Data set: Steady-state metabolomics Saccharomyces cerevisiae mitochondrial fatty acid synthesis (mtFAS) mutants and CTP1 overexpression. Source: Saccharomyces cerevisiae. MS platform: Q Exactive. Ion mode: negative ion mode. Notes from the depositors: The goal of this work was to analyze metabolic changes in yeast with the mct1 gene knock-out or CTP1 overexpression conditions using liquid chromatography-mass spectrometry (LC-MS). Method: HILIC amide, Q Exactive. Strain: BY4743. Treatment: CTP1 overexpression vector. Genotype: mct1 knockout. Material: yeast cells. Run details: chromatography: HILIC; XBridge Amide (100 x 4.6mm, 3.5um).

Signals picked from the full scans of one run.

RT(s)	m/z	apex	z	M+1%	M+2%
774	386.095	1.7e6	2	33	-
774	272.089	8.4e6	1	11	-
774	304.061	8.2e6	-	-	-
774	306.077	4.6e6	-	-	-
774	338.049	4.0e6	-	-	-
774	447.063	3.4e6	1	14	-
774	649.101	2.9e6	1	34	15
774	633.128	2.7e6	1	29	13
774	497.102	2.1e6	-	-	-
774	773.198	2.0e6	1	33	-
775	112.013	4.0e6	-	-	-
775	306.067	2.8e6	-	-	-
775	191.027	2.5e6	-	-	-
775	179.046	1.6e6	-	-	-
775	83.025	1.5e6	-	-	-
775	254.078	2.5e6	-	-	-
776	463.037	3.2e6	1	13	18
776	523.047	2.5e6	1	21	13
776	106.041	5.6e6	-	-	-
776	109.041	1.9e6	-	-	-
777	421.075	3.5e6	-	-	-
777	154.063	3.3e6	-	-	-
777	258.038	2.8e6	-	-	-
777	263.475	3.4e6	2	20	-
778	130.088	3.3e6	-	-	-
779	402.011	6.8e6	1	11	3
779	241.012	5.3e6	1	7	-
779	376.945	4.5e6	-	-	-
779	316.115	2.0e6	-	-	-
779	360.971	4.1e6	-	-	-
779	420.091	3.8e6	1	11	-
780	134.028	1.7e6	-	-	-
781	243.045	2.0e6	-	-	-
782	83.025	1.7e6	-	-	-
783	341.109	4.8e6	-	-	-
783	96.973	2.8e6	-	-	-
783	482.961	4.0e6	1	11	4
784	83.025	1.6e6	-	-	-
785	109.041	3.2e6	-	-	-
785	83.025	2.1e6	-	-	-
786	442.017	1.1e7	-	-	-
787	130.088	2.9e6	-	-	-
787	481.977	1.9e6	-	-	-
790	83.025	2.1e6	-	-	-
791	196.895	1.8e6	-	-	-
791	521.984	1.5e6	1	15	-
794	178.885	2.2e6	-	-	-
796	109.041	3.9e6	-	-	-
796	191.026	1.8e6	-	-	-
797	83.025	2.5e6	-	-	-
799	83.025	3.3e6	-	-	-
800	245.126	2.3e6	-	-	-
800	335.157	2.5e6	-	-	-
800	173.105	2.5e6	-	-	-
801	83.025	2.7e6	-	-	-
804	83.025	2.8e6	-	-	-
804	202.120	2.3e6	-	-	-
808	83.025	2.9e6	-	-	-
814	145.099	5.4e6	1	7	-
814	217.119	1.5e6	-	-	-
815	83.025	2.6e6	-	-	-
818	191.026	1.5e6	-	-	-
819	91.030	3.2e6	-	-	-
819	83.025	3.2e6	1	4	-
831	83.025	2.8e6	-	-	-
834	109.041	4.4e6	-	-	-
834	83.025	2.8e6	-	-	-
834	132.057	2.5e6	-	-	-
834	148.052	2.3e6	-	-	-
834	120.057	1.9e6	-	-	-
834	145.052	1.8e6	-	-	-
834	107.037	1.7e6	-	-	-
834	105.046	1.5e6	-	-	-
854	83.025	2.7e6	-	-	-
856	83.025	3.1e6	-	-	-
860	109.041	4.6e6	-	-	-
860	83.025	3.0e6	-	-	-
865	134.048	1.9e6	-	-	-
865	96.970	6.3e6	-	-	-
867	157.052	1.5e6	-	-	-
870	130.041	2.5e6	-	-	-
870	116.929	4.2e6	-	-	-
871	83.025	3.0e6	-	-	-
881	134.036	2.1e6	-	-	-
881	122.036	1.8e6	-	-	-
881	83.025	2.8e6	-	-	-
882	134.895	2.9e6	-	-	-
882	194.906	2.6e6	-	-	-
884	85.004	2.4e6	-	-	-
887	83.025	2.5e6	-	-	-
887	96.960	7.0e6	-	-	-
892	83.025	2.4e6	-	-	-
895	109.041	3.1e6	-	-	-
896	96.960	5.6e6	-	-	-
898	83.025	2.2e6	-	-	-
905	83.025	1.8e6	-	-	-
906	96.960	4.6e6	-	-	-
907	83.025	1.7e6	-	-	-
908	96.970	5.9e6	-	-	-
908	96.960	4.7e6	-	-	-
911	96.960	4.2e6	-	-	-
912	96.970	5.9e6	-	-	-
912	83.025	1.5e6	1	5	-
914	83.025	1.5e6	-	-	-
918	469.204	3.4e6	-	-	-
918	154.063	3.2e6	-	-	-
918	173.109	3.4e6	1	6	-
919	521.328	8.9e6	-	-	-
920	347.216	8.5e6	1	13	-
920	96.970	7.3e6	-	-	-
920	174.102	3.5e6	-	-	-
920	271.081	3.1e6	1	7	-
920	83.025	1.7e6	-	-	-
920	385.172	1.6e6	-	-	-
921	369.198	3.0e6	-	-	-
921	522.331	2.0e6	1	22	-
922	154.062	5.5e6	-	-	-
922	78.959	5.3e6	-	-	-
922	146.096	5.1e6	-	-	-
922	111.009	3.9e6	-	-	-
922	445.193	2.9e6	1	13	-
922	116.929	1.7e6	-	-	-
922	619.305	2.2e6	1	25	-
922	695.440	2.0e6	-	-	-
922	173.109	4.3e6	-	-	-
922	133.014	2.3e6	-	-	-
922	173.111	1.5e6	-	-	-
923	469.204	4.7e6	1	17	-
923	83.025	1.5e6	-	-	-
924	133.014	1.8e6	-	-	-
924	98.025	3.2e6	-	-	-
924	83.025	1.9e6	-	-	-
925	109.041	1.5e6	1	7	-
925	145.108	1.5e6	-	-	-
926	145.093	4.7e6	-	-	-
926	109.041	1.5e6	-	-	-
927	96.970	6.4e6	-	-	-
927	173.094	5.3e6	1	9	-
927	134.048	3.9e6	1	7	-
927	111.009	3.7e6	-	-	-
928	145.105	4.5e6	-	-	-
928	109.041	1.6e6	-	-	-
930	154.062	5.1e6	-	-	-
930	116.929	2.4e6	1	14	-
930	316.115	1.9e6	-	-	-
930	194.906	1.7e6	-	-	-
930	78.959	4.1e6	-	-	-
931	133.015	2.3e6	-	-	-
932	133.015	4.2e6	1	4	-
932	132.031	3.3e6	-	-	-
932	115.004	1.5e6	-	-	-
933	111.009	7.3e6	-	-	-
933	217.119	5.2e6	1	9	-
933	154.062	4.1e6	1	6	-
933	469.204	1.9e6	-	-	-
933	146.096	1.5e6	-	-	-
936	78.959	3.9e6	-	-	-
936	96.970	5.6e6	-	-	-
936	133.015	2.7e6	-	-	-
937	145.094	2.0e6	-	-	-
937	96.970	5.8e6	-	-	-
937	316.115	1.8e6	1	15	-
937	78.959	4.6e6	-	-	-
937	154.063	3.8e6	-	-	-
937	130.088	2.7e6	-	-	-
941	96.970	5.8e6	-	-	-
942	133.015	2.2e6	-	-	-
944	96.970	5.5e6	-	-	-
944	78.959	4.3e6	-	-	-
944	154.063	1.6e6	-	-	-
945	194.906	4.3e6	-	-	-
945	133.015	2.9e6	-	-	-
945	173.009	2.3e6	1	6	-
947	96.970	5.9e6	-	-	-
950	96.970	4.7e6	-	-	-
950	131.083	4.6e6	-	-	-
950	133.015	2.4e6	-	-	-
951	75.009	2.6e6	1	2	-
952	96.970	5.6e6	-	-	-
954	194.906	3.8e6	-	-	-
954	134.895	1.9e6	-	-	-
954	87.009	1.6e6	-	-	-
954	173.009	2.0e6	-	-	-
960	78.959	4.2e6	-	-	-
961	78.959	3.5e6	-	-	-
961	98.025	1.7e6	1	5	-
964	75.009	2.9e6	-	-	-
964	96.970	4.9e6	-	-	-
964	78.959	4.4e6	-	-	-
965	173.009	1.6e6	-	-	-
966	192.023	2.1e6	-	-	-
966	96.960	2.1e6	-	-	-
967	78.959	3.8e6	-	-	-
969	78.959	3.8e6	-	-	-
971	78.959	3.7e6	-	-	-
973	78.959	3.4e6	-	-	-
977	78.959	3.8e6	-	-	-
979	96.970	4.0e6	-	-	-
981	96.970	3.9e6	-	-	-
984	96.970	3.9e6	-	-	-
985	96.970	3.8e6	-	-	-
991	96.970	3.7e6	-	-	-
995	96.970	3.6e6	-	-	-
995	134.895	3.6e6	-	-	-
997	96.970	3.7e6	-	-	-
998	78.959	2.9e6	-	-	-
999	96.970	3.6e6	-	-	-
1000	96.970	3.5e6	-	-	-
1000	78.959	3.1e6	-	-	-
1004	96.970	3.5e6	-	-	-
1008	96.970	3.4e6	-	-	-
1011	78.959	3.1e6	-	-	-
1014	96.970	3.5e6	-	-	-
1018	75.009	2.1e6	-	-	-
1019	78.959	3.0e6	-	-	-
1019	78.959	2.7e6	-	-	-
1020	96.970	3.5e6	-	-	-
1020	78.959	3.1e6	-	-	-
1022	96.970	3.5e6	-	-	-
1024	75.009	2.2e6	-	-	-
1025	96.970	3.5e6	-	-	-
1029	96.970	3.6e6	-	-	-
1031	78.959	2.9e6	-	-	-
1032	96.970	3.8e6	-	-	-
1032	78.959	3.2e6	-	-	-
1033	75.009	3.0e6	-	-	-
1035	96.970	3.5e6	-	-	-
1036	96.970	3.5e6	-	-	-
1039	96.960	1.8e6	-	-	-
1041	78.959	1.8e6	-	-	-
1042	75.009	2.2e6	-	-	-
1043	96.970	3.7e6	-	-	-
1044	78.959	3.2e6	-	-	-
1046	78.959	3.1e6	-	-	-
1047	75.009	2.5e6	-	-	-
1049	75.009	2.5e6	-	-	-
1050	78.959	3.3e6	-	-	-
1051	96.970	3.6e6	-	-	-
1051	78.959	3.1e6	-	-	-
1052	78.959	3.2e6	-	-	-
1054	75.009	3.2e6	-	-	-
1056	96.970	3.7e6	-	-	-
1057	75.009	2.1e6	-	-	-
1059	78.959	2.2e6	-	-	-
1059	75.009	2.1e6	-	-	-
1060	96.970	3.8e6	-	-	-
1060	78.959	3.5e6	-	-	-
1060	96.960	1.7e6	-	-	-
1061	75.009	2.2e6	-	-	-
1066	75.009	2.3e6	-	-	-
1066	96.970	3.7e6	-	-	-
1071	96.970	3.5e6	-	-	-
1074	75.009	2.9e6	1	2	-
1076	96.970	3.6e6	-	-	-
1077	75.009	3.0e6	-	-	-
1078	78.959	3.0e6	-	-	-
1080	78.959	3.1e6	-	-	-
1082	96.970	3.4e6	-	-	-
1084	96.970	3.5e6	-	-	-
1084	78.959	3.1e6	-	-	-
1085	75.009	2.8e6	-	-	-
1086	75.009	2.8e6	1	2	-
1092	75.009	2.4e6	-	-	-
1094	96.970	3.2e6	-	-	-
1094	78.959	3.1e6	-	-	-
1097	75.009	3.0e6	-	-	-
1097	78.959	1.9e6	-	-	-
1098	96.970	3.0e6	-	-	-
1100	96.970	3.2e6	-	-	-
1101	78.959	3.0e6	-	-	-
1102	78.959	2.5e6	-	-	-
1104	96.970	2.8e6	-	-	-
1105	78.959	2.6e6	-	-	-
1107	75.009	1.9e6	1	3	-
1110	96.970	2.8e6	-	-	-
1111	78.959	2.2e6	-	-	-
1114	78.959	2.1e6	-	-	-
1115	96.970	2.3e6	-	-	-
1118	96.970	2.2e6	-	-	-
1124	96.970	2.2e6	-	-	-
1127	96.970	1.9e6	-	-	-
1136	75.009	2.4e6	1	2	-
1143	75.009	1.5e6	-	-	-
1162	75.009	1.8e6	-	-	-
1163	75.009	1.5e6	-	-	-
1176	75.009	1.7e6	-	-	-
1179	75.009	1.5e6	-	-	-
1185	75.009	1.6e6	-	-	-
